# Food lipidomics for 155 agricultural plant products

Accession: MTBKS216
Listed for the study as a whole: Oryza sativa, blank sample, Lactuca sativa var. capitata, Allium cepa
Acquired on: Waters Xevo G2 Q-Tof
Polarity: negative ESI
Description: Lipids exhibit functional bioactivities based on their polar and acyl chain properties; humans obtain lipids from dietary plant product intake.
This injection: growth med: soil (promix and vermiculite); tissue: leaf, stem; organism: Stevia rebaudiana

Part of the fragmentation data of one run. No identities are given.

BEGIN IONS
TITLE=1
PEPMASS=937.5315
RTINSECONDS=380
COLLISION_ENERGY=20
183.0253 8
541.2222 19
542.2218 15
615.2179 6
850.8569 6
870.6357 12
885.6579 11
886.7385 6
893.5312 14
937.5417 100
END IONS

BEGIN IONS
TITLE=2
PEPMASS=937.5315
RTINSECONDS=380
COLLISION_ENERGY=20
494.4562 9
537.2357 15
540.2399 13
541.2302 21
712.9023 100
815.5156 10
838.5425 13
889.4041 12
892.5643 13
937.5446 75
END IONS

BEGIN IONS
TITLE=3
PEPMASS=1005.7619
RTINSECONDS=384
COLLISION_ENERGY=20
113.0772 5
255.2334 46
256.2342 7
279.2318 6
743.5164 5
749.5329 11
750.5412 4
767.5408 5
769.5227 6
1005.7611 100
END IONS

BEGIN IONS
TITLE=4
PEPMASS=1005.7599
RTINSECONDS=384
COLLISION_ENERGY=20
255.2344 43
256.2178 5
256.2358 6
279.2279 9
279.2425 9
487.2860 2
749.5299 15
750.5325 3
767.5510 3
1005.7631 100
END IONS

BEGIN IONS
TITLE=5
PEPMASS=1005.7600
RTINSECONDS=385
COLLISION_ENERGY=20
157.0128 3
255.2310 33
256.2375 5
279.2310 9
280.2444 2
743.5270 3
749.5175 6
750.5175 3
767.5280 2
1005.7625 100
END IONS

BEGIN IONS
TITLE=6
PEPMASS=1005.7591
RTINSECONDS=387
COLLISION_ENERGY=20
255.2328 35
256.2410 6
279.2292 2
279.2460 2
725.5120 1
749.5303 11
750.5396 4
767.3419 5
767.5396 3
1005.7574 100
END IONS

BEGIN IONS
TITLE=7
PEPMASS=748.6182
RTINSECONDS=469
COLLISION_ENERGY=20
149.0516 5
161.0625 3
188.0850 10
189.0947 2
202.0980 2
203.1063 2
256.1509 4
392.2728 4
543.4002 2
748.6226 100
END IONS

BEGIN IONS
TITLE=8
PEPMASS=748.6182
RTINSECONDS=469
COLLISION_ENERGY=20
149.0588 2
149.0735 3
173.0654 3
188.0760 2
217.1297 2
271.1663 3
339.2334 2
408.2917 1
737.6324 6
748.6218 100
END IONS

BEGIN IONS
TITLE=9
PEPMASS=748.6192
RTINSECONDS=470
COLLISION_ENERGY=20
149.0612 1
163.0758 2
188.0796 5
202.0990 11
203.0989 6
256.1501 7
407.3002 4
487.3605 1
543.4191 2
748.6184 100
END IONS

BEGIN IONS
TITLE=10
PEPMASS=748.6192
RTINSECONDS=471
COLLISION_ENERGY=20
149.0633 8
188.0825 7
202.1074 3
203.0999 2
203.1112 3
256.1362 3
271.1809 2
272.2090 2
392.2732 2
748.6165 100
END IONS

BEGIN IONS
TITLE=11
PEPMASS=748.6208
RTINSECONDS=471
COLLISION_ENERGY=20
149.0582 8
188.0865 11
189.0810 3
202.0944 4
203.1107 4
256.1521 2
271.1745 3
339.2307 3
460.3200 2
748.6138 100
END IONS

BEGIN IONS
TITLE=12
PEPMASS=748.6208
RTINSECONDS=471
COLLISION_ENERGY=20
149.0609 8
188.0829 10
202.1031 5
256.1480 5
272.1794 2
339.2296 3
408.2980 3
543.4408 3
736.5151 6
748.6171 100
END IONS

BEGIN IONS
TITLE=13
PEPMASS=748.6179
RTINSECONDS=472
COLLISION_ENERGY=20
149.0642 5
188.0899 6
189.0892 3
202.1051 4
241.1179 2
271.1717 2
279.2365 2
339.2255 2
475.3786 2
748.6232 100
END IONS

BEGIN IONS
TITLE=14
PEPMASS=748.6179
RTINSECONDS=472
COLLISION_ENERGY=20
149.0624 2
188.0845 10
216.1156 2
271.1739 5
324.2112 2
325.2479 2
340.2289 2
407.3068 3
531.2401 2
748.6201 100
END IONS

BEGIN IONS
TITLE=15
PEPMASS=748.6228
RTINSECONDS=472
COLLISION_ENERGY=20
149.0659 8
188.0863 11
202.1070 6
203.1092 11
256.1592 7
271.1730 9
272.1753 10
407.2909 5
408.2911 4
748.6149 100
END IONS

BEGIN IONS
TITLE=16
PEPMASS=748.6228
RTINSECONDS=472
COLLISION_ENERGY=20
149.0607 5
188.0801 3
188.0900 2
189.0901 5
202.0933 3
256.1320 1
339.2409 3
407.2938 1
408.2974 2
748.6160 100
END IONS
